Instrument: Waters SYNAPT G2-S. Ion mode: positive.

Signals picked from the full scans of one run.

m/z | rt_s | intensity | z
150.914 | 105 | 2.0e2 | -
277.875 | 105 | 1.7e2 | -
186.185 | 105 | 1.4e2 | -
185.115 | 105 | 1.2e2 | -
207.946 | 105 | 1.1e2 | -
270.884 | 106 | 1.9e2 | -
174.901 | 106 | 1.9e2 | -
313.905 | 106 | 1.5e2 | -
313.848 | 106 | 1.2e2 | -
227.961 | 106 | 1.2e2 | -
220.181 | 106 | 1.1e2 | -
195.933 | 106 | 1.1e2 | -
285.278 | 106 | 1.1e2 | -
231.898 | 107 | 1.6e2 | -
208.912 | 107 | 1.3e2 | -
260.889 | 108 | 1.5e2 | -
393.219 | 108 | 1.4e2 | -
190.994 | 108 | 1.3e2 | -
158.979 | 109 | 1.1e2 | -
242.921 | 109 | 1.1e2 | -
132.976 | 110 | 1.6e2 | -
143.039 | 110 | 1.4e2 | -
142.963 | 111 | 2.5e2 | -
223.907 | 111 | 1.8e2 | -
232.945 | 111 | 1.8e2 | -
295.836 | 111 | 1.4e2 | -
247.892 | 111 | 1.3e2 | -
114.958 | 111 | 1.3e2 | -
108.959 | 111 | 1.2e2 | -
218.938 | 111 | 1.2e2 | -
225.913 | 111 | 1.2e2 | -
244.935 | 112 | 1.7e2 | -
296.905 | 112 | 1.6e2 | -
279.865 | 112 | 1.3e2 | -
167.020 | 112 | 1.2e2 | -
240.888 | 112 | 1.2e2 | -
203.939 | 112 | 1.1e2 | -
220.178 | 112 | 1.1e2 | -
272.879 | 113 | 1.9e2 | -
276.896 | 113 | 1.4e2 | -
281.051 | 113 | 1.3e2 | -
170.914 | 113 | 1.3e2 | -
168.956 | 113 | 1.2e2 | -
386.844 | 113 | 1.2e2 | -
288.925 | 113 | 1.2e2 | -
209.928 | 114 | 1.9e2 | -
281.097 | 114 | 1.9e2 | -
112.052 | 114 | 1.6e2 | -
158.971 | 114 | 1.4e2 | -
262.861 | 114 | 1.4e2 | -
218.107 | 114 | 1.2e2 | -
211.917 | 114 | 1.2e2 | -
256.897 | 115 | 1.6e2 | -
217.957 | 115 | 1.2e2 | -
230.867 | 115 | 1.2e2 | -
391.280 | 115 | 1.1e2 | -
198.985 | 117 | 1.8e2 | -
232.928 | 117 | 1.5e2 | -
168.014 | 117 | 1.2e2 | -
258.150 | 117 | 1.1e2 | -
242.885 | 118 | 1.6e2 | -
314.853 | 118 | 1.2e2 | -
194.937 | 118 | 1.1e2 | -
247.866 | 118 | 1.1e2 | -
183.963 | 118 | 1.1e2 | -
196.919 | 119 | 2.0e2 | -
214.927 | 119 | 1.8e2 | -
276.901 | 120 | 1.5e2 | -
313.905 | 120 | 1.5e2 | -
220.180 | 120 | 1.2e2 | -
226.876 | 120 | 1.2e2 | -
235.871 | 120 | 1.1e2 | -
295.191 | 120 | 1.1e2 | -
248.967 | 121 | 1.6e2 | -
208.956 | 121 | 1.4e2 | -
298.879 | 122 | 1.5e2 | -
277.872 | 122 | 1.5e2 | -
295.838 | 122 | 1.4e2 | -
160.916 | 122 | 1.2e2 | -
272.930 | 122 | 1.2e2 | -
163.112 | 122 | 1.1e2 | -
157.084 | 122 | 1.1e2 | -
184.957 | 123 | 1.3e2 | -
226.924 | 123 | 1.2e2 | -
316.870 | 123 | 1.1e2 | -
153.959 | 123 | 1.1e2 | -
140.962 | 124 | 2.5e2 | -
218.935 | 124 | 1.4e2 | -
185.005 | 124 | 1.3e2 | -
209.940 | 124 | 1.1e2 | -
175.920 | 124 | 1.1e2 | -
154.988 | 126 | 1.8e2 | -
220.905 | 126 | 1.5e2 | -
210.946 | 126 | 1.4e2 | -
218.941 | 126 | 1.4e2 | -
291.864 | 126 | 1.3e2 | -
119.086 | 126 | 1.3e2 | -
201.888 | 126 | 1.1e2 | -
190.946 | 127 | 2.6e2 | -
224.927 | 127 | 1.9e2 | -
217.859 | 127 | 1.6e2 | -
275.889 | 127 | 1.5e2 | -
205.931 | 127 | 1.1e2 | -
276.906 | 128 | 2.0e2 | -
220.936 | 128 | 1.7e2 | -
198.982 | 128 | 1.4e2 | -
170.964 | 129 | 2.0e2 | -
309.203 | 129 | 1.7e2 | -
278.833 | 129 | 1.5e2 | -
220.113 | 129 | 1.3e2 | -
203.053 | 129 | 1.1e2 | -
296.904 | 130 | 1.8e2 | -
293.109 | 130 | 1.3e2 | -
212.920 | 130 | 1.3e2 | -
125.986 | 130 | 1.3e2 | -
272.266 | 130 | 1.1e2 | -
114.091 | 130 | 1.1e2 | -
254.866 | 130 | 1.1e2 | -
280.871 | 131 | 2.7e2 | -
199.996 | 131 | 2.1e2 | -
186.924 | 131 | 1.4e2 | -
217.860 | 131 | 1.3e2 | -
193.909 | 131 | 1.2e2 | -
187.924 | 132 | 1.5e2 | -
393.222 | 132 | 1.3e2 | -
168.952 | 132 | 1.2e2 | -
256.900 | 132 | 1.1e2 | -
157.045 | 133 | 3.3e2 | -
295.194 | 133 | 1.2e2 | -
106.992 | 133 | 1.1e2 | -
181.933 | 133 | 1.1e2 | -
172.976 | 135 | 1.3e2 | -
276.898 | 135 | 1.2e2 | -
282.222 | 135 | 1.2e2 | -
234.947 | 136 | 1.6e2 | -
189.946 | 137 | 1.7e2 | -
112.052 | 137 | 1.4e2 | -
216.100 | 137 | 1.3e2 | -
194.938 | 137 | 1.2e2 | -
143.959 | 137 | 1.1e2 | -
236.877 | 137 | 1.1e2 | -
297.876 | 138 | 1.4e2 | -
193.907 | 138 | 1.4e2 | -
132.971 | 138 | 1.2e2 | -
154.981 | 138 | 1.2e2 | -
117.960 | 138 | 1.1e2 | -
197.988 | 138 | 1.1e2 | -
219.897 | 139 | 2.0e2 | -
165.983 | 139 | 1.8e2 | -
158.978 | 139 | 1.6e2 | -
380.226 | 139 | 1.2e2 | -
235.871 | 140 | 1.5e2 | -
209.927 | 140 | 1.4e2 | -
239.236 | 140 | 1.4e2 | -
125.963 | 140 | 1.4e2 | -
319.860 | 140 | 1.2e2 | -
131.083 | 141 | 1.5e2 | -
230.957 | 141 | 1.4e2 | -
228.912 | 141 | 1.3e2 | -
301.864 | 141 | 1.2e2 | -
140.965 | 142 | 2.3e2 | -
284.894 | 142 | 1.9e2 | -
140.952 | 142 | 1.7e2 | -
286.920 | 142 | 1.7e2 | -
171.978 | 142 | 1.5e2 | -
154.967 | 142 | 1.3e2 | -
124.956 | 142 | 1.3e2 | -
203.003 | 142 | 1.3e2 | -
210.904 | 142 | 1.2e2 | -
159.013 | 142 | 1.1e2 | -
296.839 | 142 | 1.1e2 | -
216.938 | 144 | 1.5e2 | -
226.924 | 144 | 1.3e2 | -
208.954 | 144 | 1.2e2 | -
186.899 | 144 | 1.1e2 | -
128.986 | 144 | 1.1e2 | -
220.907 | 144 | 1.1e2 | -
150.914 | 145 | 2.1e2 | -
144.996 | 145 | 2.0e2 | -
178.909 | 145 | 1.8e2 | -
282.221 | 145 | 1.4e2 | -
156.890 | 145 | 1.4e2 | -
159.947 | 145 | 1.1e2 | -
232.909 | 146 | 1.7e2 | -
231.895 | 146 | 1.4e2 | -
106.992 | 146 | 1.2e2 | -
299.294 | 147 | 2.0e2 | -
269.917 | 147 | 1.9e2 | -
160.966 | 147 | 1.3e2 | -
272.932 | 147 | 1.1e2 | -
221.161 | 148 | 1.8e2 | -
138.972 | 148 | 1.3e2 | -
262.863 | 148 | 1.2e2 | -
201.886 | 148 | 1.2e2 | -
172.940 | 149 | 1.7e2 | -
158.976 | 149 | 1.6e2 | -
174.932 | 149 | 1.4e2 | -
248.965 | 149 | 1.2e2 | -
111.011 | 149 | 1.1e2 | -
242.884 | 150 | 1.3e2 | -
213.161 | 150 | 1.2e2 | -
141.071 | 150 | 1.2e2 | -
157.974 | 150 | 1.1e2 | -
287.890 | 150 | 1.1e2 | -
220.884 | 150 | 1.1e2 | -
240.890 | 151 | 1.7e2 | -
254.869 | 151 | 1.3e2 | -
223.906 | 151 | 1.3e2 | -
173.931 | 151 | 1.2e2 | -
257.247 | 152 | 2.2e2 | -
274.879 | 152 | 1.5e2 | -
136.035 | 152 | 1.3e2 | -
218.867 | 153 | 2.3e2 | -
228.233 | 153 | 2.0e2 | -
270.915 | 153 | 1.4e2 | -
218.936 | 153 | 1.4e2 | -
245.077 | 154 | 1.6e2 | -
222.957 | 154 | 1.4e2 | -
119.087 | 154 | 1.3e2 | -
199.943 | 154 | 1.2e2 | -
184.992 | 154 | 1.2e2 | -
174.935 | 155 | 1.5e2 | -
189.941 | 155 | 1.4e2 | -
220.872 | 155 | 1.4e2 | -
117.959 | 155 | 1.2e2 | -
228.232 | 156 | 3.1e2 | -
259.963 | 156 | 2.0e2 | -
212.919 | 156 | 1.4e2 | -
230.930 | 156 | 1.4e2 | -
258.890 | 157 | 1.7e2 | -
172.944 | 157 | 1.6e2 | -
191.143 | 157 | 1.3e2 | -
311.166 | 157 | 1.1e2 | -
258.150 | 158 | 1.3e2 | -
334.872 | 158 | 1.2e2 | -
277.872 | 158 | 1.2e2 | -
178.910 | 159 | 1.6e2 | -
281.051 | 159 | 1.1e2 | -
218.929 | 159 | 1.1e2 | -
244.936 | 161 | 1.9e2 | -
134.039 | 161 | 1.8e2 | -
175.970 | 161 | 1.5e2 | -
112.971 | 161 | 1.4e2 | -
285.278 | 161 | 1.2e2 | -
175.920 | 161 | 1.2e2 | -
245.866 | 161 | 1.0e2 | -
272.880 | 162 | 1.6e2 | -
196.002 | 162 | 1.4e2 | -
129.979 | 162 | 1.4e2 | -
248.966 | 162 | 1.2e2 | -
150.113 | 163 | 2.0e2 | -
275.887 | 163 | 1.8e2 | -
189.946 | 163 | 1.5e2 | -
237.907 | 163 | 1.2e2 | -
256.902 | 163 | 1.2e2 | -
197.923 | 163 | 1.1e2 | -
132.004 | 163 | 1.1e2 | -
231.898 | 164 | 2.3e2 | -
238.888 | 164 | 1.4e2 | -
293.108 | 164 | 1.3e2 | -
391.288 | 165 | 1.6e2 | -
380.222 | 165 | 1.4e2 | -
270.919 | 165 | 1.3e2 | -
203.938 | 165 | 1.1e2 | -
170.978 | 166 | 5.2e2 | -
232.910 | 166 | 1.7e2 | -
185.115 | 166 | 1.4e2 | -
142.959 | 167 | 1.5e2 | -
301.141 | 167 | 1.3e2 | -
266.881 | 167 | 1.2e2 | -
234.951 | 168 | 2.6e2 | -
141.071 | 168 | 1.4e2 | -
232.929 | 168 | 1.3e2 | -
236.849 | 168 | 1.1e2 | -
318.905 | 168 | 1.1e2 | -
114.967 | 170 | 2.6e2 | -
216.940 | 170 | 1.8e2 | -
144.994 | 170 | 1.6e2 | -
141.935 | 170 | 1.6e2 | -
225.131 | 170 | 1.4e2 | -
174.933 | 170 | 1.4e2 | -
205.931 | 170 | 1.3e2 | -
209.931 | 170 | 1.2e2 | -
156.076 | 170 | 1.2e2 | -
209.928 | 171 | 1.4e2 | -
172.976 | 172 | 1.6e2 | -
218.940 | 172 | 1.5e2 | -
318.864 | 172 | 1.4e2 | -
224.925 | 172 | 1.3e2 | -
230.866 | 172 | 1.2e2 | -
224.128 | 173 | 6.7e2 | -
174.972 | 173 | 5.3e2 | -
203.053 | 173 | 1.6e2 | -
230.959 | 173 | 1.5e2 | -
175.920 | 173 | 1.5e2 | -
274.879 | 174 | 1.2e2 | -
238.899 | 174 | 1.1e2 | -
268.910 | 175 | 1.6e2 | -
245.079 | 175 | 1.4e2 | -
242.889 | 175 | 1.3e2 | -
156.890 | 175 | 1.2e2 | -
173.930 | 175 | 1.1e2 | -
270.887 | 176 | 2.2e2 | -
216.098 | 177 | 1.6e2 | -
393.222 | 177 | 1.4e2 | -
254.868 | 177 | 1.2e2 | -
211.917 | 177 | 1.2e2 | -
336.865 | 177 | 1.2e2 | -
217.860 | 177 | 1.1e2 | -
203.903 | 177 | 1.1e2 | -
158.097 | 179 | 3.3e2 | -
125.986 | 179 | 1.7e2 | -
165.983 | 179 | 1.4e2 | -
318.868 | 179 | 1.3e2 | -
194.935 | 179 | 1.2e2 | -
244.936 | 180 | 1.7e2 | -
189.945 | 180 | 1.2e2 | -
154.932 | 181 | 2.8e2 | -
309.936 | 181 | 2.0e2 | -
168.013 | 181 | 1.8e2 | -
234.947 | 181 | 1.8e2 | -
154.968 | 181 | 1.1e2 | -
290.921 | 181 | 1.1e2 | -
296.845 | 182 | 1.5e2 | -
220.872 | 182 | 1.1e2 | -
144.995 | 183 | 1.9e2 | -
270.913 | 183 | 1.6e2 | -
112.970 | 183 | 1.6e2 | -
243.885 | 183 | 1.6e2 | -
319.863 | 183 | 1.5e2 | -
260.893 | 183 | 1.2e2 | -
300.872 | 183 | 1.1e2 | -
313.906 | 184 | 1.6e2 | -
230.931 | 184 | 1.3e2 | -
176.969 | 184 | 1.1e2 | -
213.889 | 185 | 2.0e2 | -
167.018 | 185 | 1.5e2 | -
160.916 | 185 | 1.3e2 | -
220.180 | 185 | 1.2e2 | -
286.890 | 185 | 1.2e2 | -
233.100 | 185 | 1.2e2 | -
228.895 | 185 | 1.1e2 | -
172.990 | 185 | 1.1e2 | -
226.876 | 185 | 1.1e2 | -
132.969 | 186 | 1.4e2 | -
181.933 | 186 | 1.3e2 | -
258.150 | 186 | 1.3e2 | -
311.169 | 186 | 1.1e2 | -
218.936 | 186 | 1.1e2 | -
414.269 | 188 | 2.0e2 | -
279.865 | 188 | 1.4e2 | -
171.014 | 188 | 1.2e2 | -
160.972 | 189 | 1.6e2 | -
233.080 | 189 | 1.5e2 | -
220.906 | 189 | 1.5e2 | -
156.077 | 189 | 1.2e2 | -
196.133 | 190 | 1.7e2 | -
194.940 | 190 | 1.4e2 | -
334.873 | 190 | 1.3e2 | -
266.885 | 190 | 1.3e2 | -
242.887 | 190 | 1.2e2 | -
158.154 | 190 | 1.2e2 | -
168.955 | 190 | 1.2e2 | -
172.942 | 191 | 1.4e2 | -
170.990 | 192 | 3.0e2 | -
220.935 | 192 | 1.8e2 | -
300.876 | 192 | 1.8e2 | -
144.997 | 192 | 1.6e2 | -
274.877 | 192 | 1.3e2 | -
282.221 | 192 | 1.2e2 | -
153.959 | 192 | 1.1e2 | -
157.047 | 193 | 2.0e2 | -
201.887 | 193 | 1.5e2 | -
212.016 | 193 | 1.3e2 | -
310.872 | 193 | 1.2e2 | -
192.943 | 194 | 2.3e2 | -
154.968 | 194 | 1.4e2 | -
195.933 | 194 | 1.2e2 | -
142.963 | 195 | 2.2e2 | -
393.221 | 195 | 1.7e2 | -
239.237 | 195 | 1.4e2 | -
231.896 | 195 | 1.3e2 | -
154.983 | 195 | 1.2e2 | -
222.112 | 196 | 3.1e2 | -
186.923 | 196 | 1.6e2 | -
142.960 | 196 | 1.5e2 | -
309.934 | 196 | 1.5e2 | -
237.222 | 196 | 1.3e2 | -
141.935 | 196 | 1.2e2 | -
210.905 | 196 | 1.1e2 | -
189.945 | 196 | 1.0e2 | -
299.294 | 197 | 1.8e2 | -
298.881 | 197 | 1.5e2 | -
203.053 | 197 | 1.3e2 | -
220.180 | 197 | 1.1e2 | -
210.946 | 198 | 1.2e2 | -
266.880 | 198 | 1.2e2 | -
163.001 | 199 | 1.8e2 | -
119.087 | 199 | 1.2e2 | -
183.963 | 199 | 1.2e2 | -
